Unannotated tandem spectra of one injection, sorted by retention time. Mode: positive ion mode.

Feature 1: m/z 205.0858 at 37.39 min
strong (>30%): 161.208 177.209 188.967
medium (5-30%): 56.906 85.121 104.117 126.129 151.865 159.201 176.125

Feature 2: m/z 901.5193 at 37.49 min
strong (>30%): 641.708
medium (5-30%): 575.679 640.704 659.798 716.996 781.757 815.945 816.814 841.690 842.691 865.821 883.665 884.765
weak (<5%): 890.488

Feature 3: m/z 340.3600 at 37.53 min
strong (>30%): 242.282 310.376 322.384
medium (5-30%): 270.281 276.253 284.346 295.352 308.338 323.342 325.169
weak (<5%): 102.140 109.131 255.714 311.294

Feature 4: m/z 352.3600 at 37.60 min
strong (>30%): 198.175 310.352 333.664 335.402
medium (5-30%): 139.091 165.154 198.836 217.060 250.280 278.282 336.023

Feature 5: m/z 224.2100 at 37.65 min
strong (>30%): 125.141 153.080 164.209 181.206
medium (5-30%): 111.106 125.992 178.100 205.200
weak (<5%): 101.102 132.997 135.159 162.211 169.085 180.115

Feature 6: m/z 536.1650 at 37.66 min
strong (>30%): 149.045 281.051 299.061 415.036
medium (5-30%): 167.055 221.084 223.063 239.095 341.017 344.976 359.028
weak (<5%): 225.043 326.966 503.107

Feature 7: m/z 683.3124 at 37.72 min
strong (>30%): 666.477
medium (5-30%): 665.840
weak (<5%): 227.288 309.343 447.389 547.676 563.729 585.628 623.647 625.753 664.835 667.345

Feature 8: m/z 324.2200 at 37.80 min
strong (>30%): 279.319 307.343
medium (5-30%): 109.119 123.166 128.116 177.151 198.079 207.161 225.273 237.231 239.103 281.340 287.348

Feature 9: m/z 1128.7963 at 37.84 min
strong (>30%): 255.259
medium (5-30%): 227.253 1111.990
weak (<5%): 256.049 271.331 299.362 359.401 387.412 531.577 619.617 857.734 885.775 929.945 1111.121

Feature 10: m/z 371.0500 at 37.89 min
strong (>30%): 329.049 355.174
medium (5-30%): 195.069 311.019
weak (<5%): 123.114 129.145 259.227 269.235 287.200 295.068 315.344 351.199 354.292 356.354

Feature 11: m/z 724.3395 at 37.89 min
strong (>30%): 184.073
medium (5-30%): 106.917 120.966 142.046 146.981 164.009 185.077 603.341 603.535 604.541 625.523 626.515 658.694 670.851

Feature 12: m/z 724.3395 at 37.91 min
strong (>30%): 625.785 626.777 706.819
medium (5-30%): 583.827 599.791 661.770 663.768 664.769 665.773 666.819 681.698 692.910 705.814 707.805

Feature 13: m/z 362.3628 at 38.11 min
strong (>30%): 123.132 135.133 148.977 163.185 169.183 192.196 272.788 275.295 284.305 302.333 303.262 304.354 320.373 327.393

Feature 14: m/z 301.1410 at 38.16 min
strong (>30%): 283.329 284.254
medium (5-30%): 140.160 155.973 199.183 213.240 227.203 231.192 245.243 255.253 271.160 272.314 273.315 291.924

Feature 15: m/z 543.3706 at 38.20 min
strong (>30%): 487.496 524.815 525.576 526.456
medium (5-30%): 403.464 421.484 443.497 483.496 484.520 485.468 496.505 498.514 508.559 511.497

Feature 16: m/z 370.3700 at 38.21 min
strong (>30%): 329.193 335.406 353.267
medium (5-30%): 100.087 104.049 195.142 282.272 295.059 325.371 351.823
weak (<5%): 111.112 226.276 287.265 354.181

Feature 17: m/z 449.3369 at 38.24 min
strong (>30%): 109.140 123.159 151.185 165.187 371.392 403.481 417.669 430.658 432.434 433.310
medium (5-30%): 141.034 233.209 407.432 421.700

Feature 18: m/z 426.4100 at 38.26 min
strong (>30%): 408.689
medium (5-30%): 144.187 380.702 384.723 392.716
weak (<5%): 211.258 301.361 312.353 322.783 353.651 354.739 371.418 395.692 398.765

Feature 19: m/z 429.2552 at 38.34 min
strong (>30%): 317.130 359.028 373.192 429.255
medium (5-30%): 98.984 149.045 167.055 225.042 324.986 341.017
weak (<5%): 300.326 342.997 359.222 411.360

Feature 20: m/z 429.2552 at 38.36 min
strong (>30%): 341.194 373.388
medium (5-30%): 303.360 319.109 412.427
weak (<5%): 311.388 317.365 342.155 344.267 359.177 369.394 371.400 374.292 410.718

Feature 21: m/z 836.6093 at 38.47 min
strong (>30%): 227.243
medium (5-30%): 227.851 749.799 777.754 818.778 819.772
weak (<5%): 283.339 635.635 651.723 653.768 706.622 734.723 759.735 776.833

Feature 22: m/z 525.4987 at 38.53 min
strong (>30%): 255.120 268.300 296.331
medium (5-30%): 95.086 106.917 162.017 240.840 269.303 277.309 298.313 321.840 367.738 435.378 469.279

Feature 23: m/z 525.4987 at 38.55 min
strong (>30%): 507.500
medium (5-30%): 255.273 385.297 439.655 465.469 469.437 480.665 481.524 489.694 508.532 509.169 516.889
weak (<5%): 269.338 483.519

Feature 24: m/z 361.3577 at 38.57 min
strong (>30%): 305.289
medium (5-30%): 109.105 149.150 151.185 165.189 175.214 203.246 217.273 249.291 301.250 306.360 319.340 344.308
weak (<5%): 95.096

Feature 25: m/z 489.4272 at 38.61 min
strong (>30%): 471.520
medium (5-30%): 363.372 401.338 405.108 429.214 430.396 431.469 433.467 457.463 461.537 472.359 481.034
weak (<5%): 251.272 419.464

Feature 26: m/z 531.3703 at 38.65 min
strong (>30%): 512.509 513.605
medium (5-30%): 221.200 429.528 468.464 472.475 474.580 475.516 495.509 496.308 500.651 514.512 522.315 523.004

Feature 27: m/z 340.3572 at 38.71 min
strong (>30%): 322.350
medium (5-30%): 88.110 102.022 280.353 298.355 305.325 308.331 325.154
weak (<5%): 178.048 228.222 253.258 256.724 277.329 291.093

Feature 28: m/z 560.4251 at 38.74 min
strong (>30%): 473.481 515.514 542.562
medium (5-30%): 475.445 499.530 502.679 503.667 517.579 541.611 543.520 551.715
weak (<5%): 417.477 441.473 474.417

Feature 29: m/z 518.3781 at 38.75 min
strong (>30%): 361.193 417.255 473.318
weak (<5%): 305.130

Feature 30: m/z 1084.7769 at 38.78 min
strong (>30%): 227.221 255.251
medium (5-30%): 1068.021
weak (<5%): 256.070 271.302 299.272 359.366 387.395 487.483 515.506 531.446 559.512 813.797 841.800

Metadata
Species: Homo sapiens
Instrument: LTQ Orbitrap Velos
Sample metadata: material: primary human airway epithelial cells; method: lipidomics LC-MS/MS positive mode, HSS T3 column, LTQ Orbitrap Velos; time: 48 h; treatment: icMERS-CoV infection
Title: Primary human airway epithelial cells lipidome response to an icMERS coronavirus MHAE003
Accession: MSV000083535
